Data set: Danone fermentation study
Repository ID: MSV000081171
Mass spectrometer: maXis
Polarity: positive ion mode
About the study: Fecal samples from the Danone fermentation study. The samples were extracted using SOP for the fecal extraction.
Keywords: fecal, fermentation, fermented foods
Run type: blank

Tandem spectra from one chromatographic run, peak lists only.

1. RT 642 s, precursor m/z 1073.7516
> 1073.7411 9999
> 1071.3033 3048
> 1070.7819 3108
> 1069.1959 2621
> 1053.7161 3595
> 1052.7310 5304
> 516.8258 2195
> 343.2092 2560
> 262.2182 2012
> 262.1794 2500
> 255.1621 2195
> 186.1329 2743
> 116.0767 2012
> 87.0416 5791

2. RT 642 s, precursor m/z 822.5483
> 822.5603 9999
> 820.9102 2395
> 820.5710 5133
> 820.2657 1467
> 820.2241 2784
> 819.8934 3308
> 819.6599 973
> 819.0297 913
> 803.5420 1377
> 803.2167 883
> 706.1536 808
> 258.1722 838
> 233.1711 838
> 87.0436 779

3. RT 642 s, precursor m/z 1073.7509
> 1073.7438 9999
> 1071.2655 1241
> 1070.9446 984
> 1070.6967 913
> 1069.7350 1124
> 1054.2284 1030
> 1053.7019 1007
> 1052.7012 1428
> 939.6131 937
> 802.1442 913
> 707.4421 1451
> 516.3164 1007
> 229.1652 1124
> 87.0440 6137

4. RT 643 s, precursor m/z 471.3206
> 469.3597 1579
> 469.3073 2630
> 469.2547 1684
> 469.1872 1421
> 468.8209 1894
> 468.5435 1368
> 468.3129 1999
> 407.3845 1579
> 338.1098 2262
> 337.1072 9999
> 336.9822 2210
> 301.0977 1368
> 254.1399 1631
> 184.0321 1368

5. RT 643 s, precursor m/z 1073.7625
> 1073.7489 8386
> 1071.2854 2292
> 1070.7731 2439
> 1053.7102 4096
> 1053.2227 2877
> 1052.7162 1756
> 960.6547 1707
> 882.5908 1756
> 748.5049 2097
> 233.1747 1756
> 226.8825 1707
> 203.1266 3317
> 175.1321 2340
> 87.0424 9999

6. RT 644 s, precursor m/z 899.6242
> 899.6259 9999
> 897.9839 1677
> 879.6011 1826
> 836.6519 891
> 781.1507 998
> 622.4208 913
> 613.4371 998
> 561.5212 891
> 559.5323 1592
> 554.3834 955
> 525.3431 955
> 337.1075 934
> 277.1527 934
> 87.0435 2165

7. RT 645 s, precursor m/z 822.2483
> 820.6611 2574
> 820.5657 9915
> 820.2255 9999
> 819.9030 5783
> 806.2215 2152
> 803.2192 2995
> 802.8806 3037
> 765.5076 2067
> 724.8199 1815
> 685.4355 2278
> 559.5222 1815
> 431.2808 1815
> 99.0812 2236
> 87.0452 2700

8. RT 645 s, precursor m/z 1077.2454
> 1077.2448 7382
> 1075.7220 9999
> 1075.6063 699
> 1074.7543 1543
> 1074.2449 1532
> 1073.7513 2263
> 1073.2421 894
> 1053.2234 483
> 1030.1976 493
> 1023.6971 668
> 341.1975 483
> 203.1270 504
> 200.1206 514
> 87.0438 1645

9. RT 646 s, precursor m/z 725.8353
> 725.8325 9999
> 724.1777 2004
> 723.8456 972
> 723.4993 2044
> 723.1627 1062
> 686.4398 523
> 685.4368 1315
> 409.2670 533
> 286.8598 367
> 244.1680 346
> 186.1253 413
> 175.1322 426
> 117.0906 762
> 87.0437 1144

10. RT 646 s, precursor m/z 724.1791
> 724.1754 4864
> 722.4995 4103
> 721.5126 2260
> 686.4326 3734
> 685.4401 9999
> 563.4009 2285
> 325.2237 2212
> 313.1987 2359
> 267.1809 2089
> 244.1655 2802
> 186.1211 2506
> 117.0890 2948
> 87.0438 8503
> 81.0310 2285

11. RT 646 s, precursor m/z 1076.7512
> 1076.7428 9999
> 1075.2233 321
> 1074.7692 1537
> 1074.2579 1351
> 1073.7534 1748
> 1073.2352 558
> 1072.2737 498
> 1053.7296 684
> 1052.7157 431
> 679.4636 355
> 563.3366 321
> 203.1269 633
> 189.0108 338
> 87.0423 1301

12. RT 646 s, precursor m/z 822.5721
> 822.5664 9999
> 821.0588 1327
> 820.9133 1001
> 820.5707 2532
> 820.2435 904
> 819.8946 1688
> 819.8416 615
> 819.5792 615
> 803.8987 772
> 803.5621 1013
> 554.3708 627
> 505.3343 772
> 438.0771 603
> 87.0434 965

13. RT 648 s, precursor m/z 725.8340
> 725.8331 9999
> 724.1797 892
> 723.8407 1114
> 723.4961 379
> 723.1708 323
> 686.4420 429
> 685.4393 911
> 496.8325 263
> 305.8745 377
> 244.1608 321
> 186.1248 343
> 175.1326 381
> 117.0908 462
> 87.0443 292

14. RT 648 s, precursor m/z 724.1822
> 724.1735 9286
> 721.5128 2890
> 720.4939 3864
> 686.4243 4545
> 685.4315 9999
> 679.4554 3603
> 677.4429 2986
> 583.3925 3020
> 563.3845 3083
> 306.2055 2856
> 267.1787 2890
> 258.1615 2856
> 215.1437 2793
> 87.0457 6718

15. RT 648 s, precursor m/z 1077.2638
> 1077.2517 9999
> 1075.7292 4899
> 1075.2756 618
> 1074.7715 1079
> 1074.2714 1606
> 1074.1809 461
> 1073.7638 1393
> 1073.7124 573
> 1073.2334 472
> 1058.0209 494
> 1053.2061 449
> 1052.7135 697
> 1001.6184 483
> 87.0428 550

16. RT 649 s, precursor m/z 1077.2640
> 1077.2484 9999
> 1075.7289 4448
> 1075.2882 496
> 1074.7786 1390
> 1074.4308 586
> 1074.2435 1221
> 1073.7550 1202
> 1073.2561 715
> 1053.2483 615
> 912.6412 477
> 337.1073 536
> 117.0901 566
> 87.0440 655
> 81.0310 477

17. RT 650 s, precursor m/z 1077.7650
> 1077.7535 9999
> 1076.2261 7451
> 1075.7322 3546
> 1075.4884 556
> 1075.2980 541
> 1074.7897 1182
> 1074.7206 499
> 1074.3628 499
> 1074.2623 1439
> 1073.7465 1652
> 995.2196 499
> 737.5068 484
> 725.8127 499
> 337.1082 854

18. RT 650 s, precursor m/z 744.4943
> 744.4970 9999
> 742.5121 4542
> 741.9931 2824
> 741.6751 1755
> 741.5090 1985
> 726.1708 4809
> 726.0851 1755
> 725.8447 4503
> 724.8146 1526
> 664.9996 1526
> 365.1335 2329
> 315.3143 2595
> 295.8594 1679
> 87.0433 2214

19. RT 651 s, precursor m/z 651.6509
> 648.4333 1006
> 338.1072 2551
> 337.1041 9999

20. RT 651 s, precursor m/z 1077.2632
> 1077.2524 9999
> 1075.7354 2624
> 1075.2805 805
> 1074.7684 742
> 1074.2657 570
> 1073.7617 1231
> 1073.2640 516
> 1027.7117 353
> 794.3116 1104
> 735.4991 362
> 563.3839 534
> 447.3112 471
> 244.1696 353
> 87.0457 661

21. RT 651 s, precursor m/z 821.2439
> 821.2341 9999
> 818.7439 6055
> 818.5892 9447
> 817.5861 6236
> 817.1927 4770
> 737.4970 4863
> 615.5929 6974
> 430.2898 4220
> 389.2547 7614
> 206.1344 4310
> 175.1297 7062
> 117.0922 5229
> 87.0436 6974
> 81.0312 5136

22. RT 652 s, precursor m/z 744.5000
> 744.5005 9999
> 742.8570 3906
> 742.5307 3786
> 741.3121 1153
> 727.1819 1775
> 726.1599 4289
> 725.8329 5561
> 725.5003 4614
> 712.6974 1301
> 701.4808 1893
> 539.6927 1332
> 535.2302 1243
> 215.1407 1509
> 87.0448 3017

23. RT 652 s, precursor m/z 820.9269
> 819.2555 3586
> 818.6083 4550
> 818.5681 6415
> 818.0784 3103
> 817.7578 4138
> 817.0500 3242
> 779.8792 3379
> 737.4868 3171
> 615.5854 3794
> 612.9108 4689
> 158.9615 3242
> 157.1008 3723
> 115.0751 3723
> 87.0441 9999

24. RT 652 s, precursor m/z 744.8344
> 744.8358 9999
> 743.1840 3320
> 742.9941 1198
> 742.8537 5972
> 742.5131 4398
> 741.4967 1296
> 726.4949 1413
> 726.1660 3534
> 725.8300 5145
> 725.4957 8540
> 203.1270 1218
> 200.1214 1453
> 99.0824 1238
> 87.0456 2986

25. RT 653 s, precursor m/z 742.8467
> 742.8440 9999
> 740.8759 4108
> 739.6063 3081
> 739.5407 3188
> 738.9877 3081
> 726.1683 2756
> 725.8480 5673
> 725.4941 2649
> 701.5112 2486
> 371.2490 3027
> 229.1413 4433
> 117.0916 3188
> 87.0438 2595
> 81.0336 3081

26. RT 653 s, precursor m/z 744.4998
> 744.4992 9999
> 742.8423 4077
> 742.5137 3340
> 741.9777 998
> 741.5339 476
> 726.8260 606
> 726.1583 1445
> 725.8334 3208
> 725.4945 3554
> 426.6799 532
> 360.0207 476
> 337.0921 578
> 229.1457 1213
> 87.0427 858

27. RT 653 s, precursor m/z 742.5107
> 742.5099 8671
> 739.3243 3540
> 727.4936 3806
> 725.4865 8407
> 724.8274 5400
> 650.4108 3715
> 615.5822 3715
> 533.3206 4514
> 337.1052 9999
> 309.2081 4423
> 226.9548 3715
> 203.1298 5219
> 99.0792 4423
> 87.0458 8139

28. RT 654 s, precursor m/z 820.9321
> 816.2828 5262
> 795.5469 5577
> 725.4992 5262
> 661.8102 6210
> 616.5786 5684
> 615.5827 9577
> 525.2442 5684
> 496.3384 9999
> 476.3333 5051
> 337.1025 5684
> 325.2013 5473
> 305.8667 6317
> 186.1297 8103
> 81.0314 5788

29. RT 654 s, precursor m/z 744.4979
> 744.4964 9999
> 742.8418 3325
> 742.5140 2788
> 741.5010 582
> 741.1898 603
> 726.1638 596
> 725.8331 3003
> 725.4942 2148
> 662.9972 366
> 378.9591 467
> 229.1407 438
> 200.1173 460
> 87.0440 1882
> 81.0306 768

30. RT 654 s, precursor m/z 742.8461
> 742.8531 9999
> 739.5880 5392
> 739.5435 4117
> 738.7565 5098
> 725.8496 4803
> 725.5055 8234
> 654.4435 7551
> 341.1889 5686
> 316.2051 4607
> 241.1444 4019
> 226.9478 7551
> 200.1239 5098
> 87.0461 9803
> 81.0304 5098

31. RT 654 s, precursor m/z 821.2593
> 821.2640 9999
> 819.6081 4242
> 819.2711 4070
> 819.1512 3081
> 818.9171 3779
> 818.5728 6975
> 817.9412 3663
> 817.6778 3196
> 817.0728 3312
> 615.5704 5811
> 554.8899 3488
> 467.3046 2965
> 447.3073 3256
> 175.1322 4010

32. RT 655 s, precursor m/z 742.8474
> 742.8475 9999
> 741.1960 2112
> 740.5072 2178
> 739.6206 2145
> 739.2532 2013
> 728.8284 2145
> 725.5007 2739
> 695.0172 1584
> 467.3005 1551
> 229.1418 1617
> 203.1257 2442
> 145.0866 1584
> 101.0984 1782
> 87.0446 1518

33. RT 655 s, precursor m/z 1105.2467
> 1105.2578 9999
> 1103.2794 873
> 1102.8088 1103
> 1102.7552 965
> 1102.2844 2115
> 1082.2620 897
> 1077.2512 1586
> 396.9619 735
> 338.1278 759
> 227.8873 735
> 226.9483 989
> 171.0967 804
> 121.9030 1196
> 101.0998 942

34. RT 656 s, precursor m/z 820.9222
> 820.9197 9999
> 818.0884 2673
> 817.7004 3515
> 817.3395 3564
> 795.5749 3318
> 737.5021 3318
> 679.4583 2722
> 467.3145 4653
> 331.2331 2673
> 323.1996 2871
> 267.1907 2624
> 216.9240 2573
> 117.0931 4604
> 81.0319 2773

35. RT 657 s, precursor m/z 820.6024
> 819.0811 4401
> 818.3046 4952
> 818.2579 5686
> 817.8848 8068
> 817.5450 5228
> 817.0942 4677
> 816.5761 8990
> 795.5560 5962
> 780.1426 4495
> 467.3081 8438
> 364.9128 4495
> 305.8763 4310
> 273.1884 5410
> 99.0814 9999

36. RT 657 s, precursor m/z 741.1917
> 739.4486 1898
> 738.9950 1944
> 738.7726 3056
> 738.5153 5693
> 729.1715 3935
> 684.4703 1852
> 366.1447 1944
> 337.0990 2084
> 291.2154 2407
> 226.9565 1898
> 203.1281 2268
> 200.1196 1805
> 145.0869 3239
> 87.0438 9999

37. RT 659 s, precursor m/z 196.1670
> 196.1689 9999
> 156.1447 649
> 155.1400 1789
> 133.9735 380
> 109.1041 626
> 83.0880 470

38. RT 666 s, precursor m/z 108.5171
> 105.0150 1143
> 99.9466 671
> 98.0166 625
> 96.0086 6020
> 95.0111 1006
> 90.9993 503
> 90.9468 625
> 89.9524 335
> 88.9493 381
> 87.0696 564
> 87.0241 412
> 87.0035 9999
> 86.0069 1113
> 77.9986 732

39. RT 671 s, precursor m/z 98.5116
> 97.0089 1485
> 96.0092 8096
> 88.0049 865
> 87.0044 9999
> 78.0005 916
> 74.9514 336

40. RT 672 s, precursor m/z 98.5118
> 97.0078 1228
> 96.0089 9999
> 95.0128 526
> 90.9478 1008
> 87.0036 9668
> 86.9538 351
> 77.9974 428

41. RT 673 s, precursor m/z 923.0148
> 923.0170 9999
> 791.0068 802
> 789.9891 5349
> 677.9772 3201
> 565.9656 2039
> 545.9500 970
> 453.9528 1444
> 433.9440 619
> 341.9348 787
> 339.9425 863
> 321.9255 1130
> 250.9101 642
> 247.9319 871
> 232.9226 649

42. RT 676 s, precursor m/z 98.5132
> 97.0071 1472
> 96.0090 9999
> 90.9456 642
> 88.0018 528
> 87.0042 9813
> 84.9465 604
> 77.9990 585

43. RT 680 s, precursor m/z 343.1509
> 337.9044 476
> 318.8990 448
> 310.3877 560
> 303.8761 448
> 289.8849 700
> 274.8479 448
> 269.8849 434
> 248.8851 476
> 164.0778 1835
> 163.0761 9999
> 149.0645 434
> 144.9557 448
> 106.0360 476
> 105.0327 2353

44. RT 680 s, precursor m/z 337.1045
> 337.1048 9999
> 330.8459 2961
> 321.3770 193
> 320.8828 171
> 314.8750 508
> 312.8363 705
> 311.8864 201
> 293.9003 219
> 256.8468 153
> 254.8411 153
> 250.8718 158
> 248.9097 188
> 242.8639 228
> 98.9835 385

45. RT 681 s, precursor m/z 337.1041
> 337.1048 9999
> 332.8777 196
> 332.8562 217
> 330.8477 1523
> 322.8390 234
> 314.8777 277
> 312.8336 349
> 311.8741 204
> 305.3603 208
> 291.8940 204
> 277.8699 166
> 266.9254 166
> 232.8665 174
> 98.9832 685

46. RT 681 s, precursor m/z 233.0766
> 233.0790 9999
> 230.9107 914
> 225.9976 886
> 211.9414 4377
> 209.9432 1578
> 209.0652 969
> 208.9279 776
> 206.9391 886
> 193.9304 1911
> 192.9201 665
> 188.9234 1800
> 156.9766 748
> 140.9920 665
> 105.0329 997

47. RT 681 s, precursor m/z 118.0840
> 118.0853 9999
> 113.9684 1770
> 112.9535 590
> 103.9592 745
> 90.9479 839
> 76.9314 683

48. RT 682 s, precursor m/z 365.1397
> 365.1358 9999
> 362.9916 1593
> 357.7558 879
> 357.3505 1318
> 327.8679 824
> 321.3779 989
> 320.9906 1044
> 319.8867 1126
> 318.8730 1153
> 300.8808 1483
> 272.8748 714
> 267.8803 961
> 265.8730 961
> 238.9837 714

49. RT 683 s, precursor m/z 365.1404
> 365.1367 9999
> 362.9820 857
> 362.8060 496
> 357.8577 632
> 341.9153 632
> 326.8499 767
> 324.3555 542
> 322.8120 496
> 303.3709 835
> 300.8637 925
> 293.8679 700
> 290.8879 564
> 283.0274 677
> 268.8741 677

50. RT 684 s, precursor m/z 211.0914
> 206.9359 580
> 193.9302 2298
> 192.1383 536
> 187.9355 558
> 177.9516 648
> 170.9124 536
> 168.9934 625
> 150.0623 513
> 149.0610 9999
> 136.9055 469
> 135.0555 669
> 132.9789 424
> 131.9947 446
> 105.0349 3950

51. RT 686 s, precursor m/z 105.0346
> 105.0333 9999
> 95.0483 918
> 91.9544 538
> 90.0206 854
> 87.0051 791

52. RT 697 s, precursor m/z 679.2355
> 620.2087 618
> 619.1135 702
> 611.2849 815
> 588.7064 674
> 551.3385 983
> 546.8618 871
> 498.7271 618
> 481.3632 955
> 461.2050 731
> 367.1369 618
> 366.1367 1938
> 365.1360 9999
> 338.0973 1011
> 337.1042 3454

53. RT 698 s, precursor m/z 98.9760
> 97.0092 4297
> 96.0095 9999
> 88.9517 1719
> 87.0035 8127

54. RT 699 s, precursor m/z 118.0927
> 113.9584 9048
> 101.9808 9999

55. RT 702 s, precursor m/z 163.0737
> 163.0750 9999
> 157.9913 677
> 152.0730 827
> 143.9612 727
> 141.0502 952
> 139.9822 1304
> 124.9880 677
> 124.0824 727
> 113.9642 1153
> 106.0341 551
> 105.0339 5688
> 101.9640 551
> 84.9587 977
> 83.0695 601

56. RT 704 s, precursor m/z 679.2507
> 676.9180 497
> 625.8048 626
> 625.1544 648
> 621.8832 648
> 592.8566 540
> 581.7004 583
> 476.1641 475
> 472.7151 540
> 377.0477 561
> 366.1333 1252
> 365.1338 9999
> 337.1031 4060
> 239.1296 453
> 105.0300 475

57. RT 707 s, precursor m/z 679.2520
> 626.1605 804
> 613.6468 1101
> 601.3486 744
> 571.7846 685
> 529.9212 744
> 527.3888 952
> 483.0173 774
> 469.6656 952
> 367.1270 714
> 366.1371 1548
> 365.1343 9999
> 339.1020 982
> 338.1081 2053
> 337.1046 3899

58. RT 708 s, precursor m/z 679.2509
> 516.1263 900
> 466.7635 1158
> 441.0001 1061
> 439.9460 771
> 388.8397 868
> 366.1369 1865
> 365.1366 9999
> 364.9768 771
> 338.1164 2990
> 337.1046 3825
> 335.2332 804
> 211.1102 836
> 163.0826 933
> 124.0015 900

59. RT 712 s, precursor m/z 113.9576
> 108.9573 3116
> 108.0102 821
> 100.9424 2029
> 90.9469 9999
> 89.9503 531

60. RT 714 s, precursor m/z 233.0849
> 218.9576 7621
> 216.1124 4285
> 211.9402 7855
> 197.0596 7621
> 188.9280 3810
> 180.9082 4048
> 168.9217 7381
> 160.9899 4522
> 158.0096 4522
> 155.1080 4522
> 113.9627 5951
> 105.0345 9999

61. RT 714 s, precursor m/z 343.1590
> 319.3899 530
> 296.8689 424
> 265.8852 353
> 193.0977 377
> 164.0800 1966
> 163.0750 9999
> 163.0371 318
> 149.0625 554
> 105.0322 2780

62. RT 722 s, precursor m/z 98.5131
> 96.0084 3837
> 88.0061 1860
> 87.0027 9999

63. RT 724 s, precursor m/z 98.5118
> 96.0084 9999
> 87.0034 9097
> 86.0047 1508

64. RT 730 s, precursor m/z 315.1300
> 150.0622 1239
> 149.0593 9999
> 105.0324 1299

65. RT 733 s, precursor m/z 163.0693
> 143.9965 2000
> 131.0505 1539
> 117.9782 2692
> 105.1147 1231
> 105.0327 9999
> 103.0548 1769

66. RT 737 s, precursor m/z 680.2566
> 645.9708 872
> 585.6428 568
> 536.7333 690
> 512.3726 629
> 487.8185 588
> 483.0698 507
> 369.7832 548
> 366.1406 2678
> 365.1379 9999
> 365.1013 1359
> 338.1237 507
> 337.1085 4948
> 164.0742 588
> 149.0608 588

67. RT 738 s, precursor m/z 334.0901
> 320.8840 365
> 314.8705 336
> 313.0679 317
> 297.3318 317
> 150.0616 1777
> 149.0590 9999

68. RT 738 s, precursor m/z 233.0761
> 233.0771 9999
> 227.9756 384
> 215.0246 609
> 211.9385 1074
> 196.8389 433
> 177.9804 593
> 175.0809 384
> 170.9137 689
> 168.9181 433
> 163.0757 850
> 160.9680 417
> 105.0334 1699
> 104.9084 481
> 97.0624 384

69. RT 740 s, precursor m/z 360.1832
> 334.8288 616
> 331.8371 571
> 330.0483 639
> 297.8774 685
> 296.8765 1027
> 276.8907 708
> 241.1699 731
> 198.9690 548
> 164.0835 594
> 163.0756 9999
> 160.9122 616
> 137.0962 548
> 106.0360 776
> 105.0342 1256

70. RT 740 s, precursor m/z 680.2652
> 648.7340 708
> 608.9751 601
> 604.8015 493
> 584.9038 493
> 525.1849 729
> 467.0504 708
> 416.9332 687
> 366.1410 2424
> 365.1334 9999
> 363.2093 708
> 338.1033 815
> 337.1035 4399
> 335.7943 558
> 82.0285 601

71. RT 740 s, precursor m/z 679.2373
> 616.7874 833
> 591.8461 833
> 580.7028 1042
> 557.8184 937
> 503.2649 937
> 460.7156 833
> 366.1402 2568
> 365.1357 9999
> 365.0584 937
> 338.1110 2778
> 337.1043 6562
> 266.8882 903
> 233.0795 972
> 160.9907 798

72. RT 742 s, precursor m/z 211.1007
> 206.9353 499
> 205.1369 499
> 196.0749 482
> 192.9268 551
> 188.9215 895
> 158.0628 447
> 150.0653 1256
> 149.0600 9999
> 149.0022 465
> 143.9966 551
> 106.0369 1016
> 105.0319 2839
> 97.9962 792
> 85.1030 430

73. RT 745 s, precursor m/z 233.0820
> 217.9441 2543
> 215.0220 2105
> 209.9600 2105
> 209.0655 3069
> 204.9467 2894
> 197.0114 4122
> 190.9496 1754
> 179.0026 1929
> 177.0635 2807
> 162.9531 2105
> 148.9796 1579
> 131.9825 1841
> 117.0032 1841
> 105.0300 9999

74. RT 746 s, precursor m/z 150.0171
> 150.0144 2641
> 145.9669 1051
> 131.9273 597
> 118.9839 511
> 106.9741 625
> 105.0328 9999

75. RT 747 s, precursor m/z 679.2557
> 654.2509 689
> 621.8510 530
> 500.7804 565
> 487.9256 565
> 478.7247 512
> 467.2528 548
> 404.7836 548
> 366.1351 1449
> 365.1363 9999
> 337.1033 6484
> 215.0272 495
> 197.0105 477
> 163.0791 495
> 105.0394 618

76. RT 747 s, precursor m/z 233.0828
> 229.9091 3666
> 215.0236 9331
> 209.9473 9999
> 209.0569 7667
> 201.0149 3666
> 196.9906 4000
> 188.9221 7999
> 179.9946 3666
> 178.9974 3166
> 173.0777 5331
> 172.8700 3500
> 164.9848 4000
> 154.9417 6331
> 105.0342 9999

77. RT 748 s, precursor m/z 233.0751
> 233.0767 9999
> 226.9549 679
> 221.0755 741
> 221.0577 803
> 214.9991 494
> 211.9320 453
> 210.9587 617
> 190.9245 494
> 170.9153 473
> 165.1236 555
> 163.9639 411
> 163.0778 1235
> 105.0374 1173
> 105.0136 514

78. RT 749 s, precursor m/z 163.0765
> 163.0752 9999
> 143.0267 1091
> 139.9799 1212
> 105.0347 2817
> 105.0183 576

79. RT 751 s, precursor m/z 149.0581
> 149.0596 9999
> 147.0671 114
> 140.9531 138
> 131.9981 126
> 130.0079 173
> 128.0198 120
> 105.0330 1734
> 99.0883 299

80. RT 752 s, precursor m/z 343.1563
> 270.9962 313
> 165.0776 482
> 164.0786 1205
> 163.0752 9999
> 149.0575 466
> 105.0322 1750

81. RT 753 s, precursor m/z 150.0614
> 150.0630 5611
> 140.9569 806
> 132.0020 1806
> 126.9702 1677
> 126.9117 774
> 123.9622 806
> 106.0307 935
> 105.0334 9999
> 92.8977 806
> 77.0362 613

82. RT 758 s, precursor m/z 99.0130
> 96.0005 1917
> 87.0036 9999
> 82.0647 1985
> 80.9735 2397
> 77.9984 2602

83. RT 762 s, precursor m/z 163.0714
> 163.0753 9999
> 143.0562 1261
> 131.9672 487
> 105.0325 5014

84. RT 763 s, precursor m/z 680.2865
> 667.8842 814
> 655.1062 600
> 583.7454 664
> 493.9305 707
> 366.1416 1755
> 365.1380 9999
> 364.2814 643
> 354.8645 578
> 343.3962 985
> 340.1167 964
> 338.1054 2441
> 337.1030 5161
> 334.8350 685
> 304.7379 771

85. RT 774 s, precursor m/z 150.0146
> 126.9705 2889
> 105.0344 9999
> 77.0366 963

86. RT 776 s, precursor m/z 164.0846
> 162.0516 2925
> 141.0524 2381
> 131.0540 1701
> 121.0296 1497
> 117.9689 1497
> 105.0331 9999
> 79.0551 2449

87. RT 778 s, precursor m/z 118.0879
> 118.0857 9999
> 117.9775 537
> 117.9562 772
> 116.9738 1778

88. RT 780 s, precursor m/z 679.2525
> 629.2930 470
> 600.8809 633
> 600.7629 723
> 592.7042 579
> 507.7537 597
> 394.8568 434
> 367.1469 543
> 366.1345 2695
> 365.1376 9999
> 365.0724 742
> 339.1117 470
> 338.1084 1139
> 337.1025 7377
> 334.0938 434

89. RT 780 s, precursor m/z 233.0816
> 233.0778 9999
> 229.9218 442
> 211.9439 945
> 209.0647 1086
> 200.0569 624
> 197.0018 563
> 194.9395 423
> 190.9661 503
> 185.9827 442
> 168.9214 503
> 160.1127 442
> 155.1176 724
> 106.0393 604
> 105.0378 1026

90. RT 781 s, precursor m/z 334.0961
> 334.0967 357
> 312.8550 472
> 304.9371 357
> 293.8607 325
> 160.9968 409
> 151.0976 756
> 150.0639 1479
> 149.0599 9999
> 124.0354 367
> 105.0342 839
> 98.9807 315
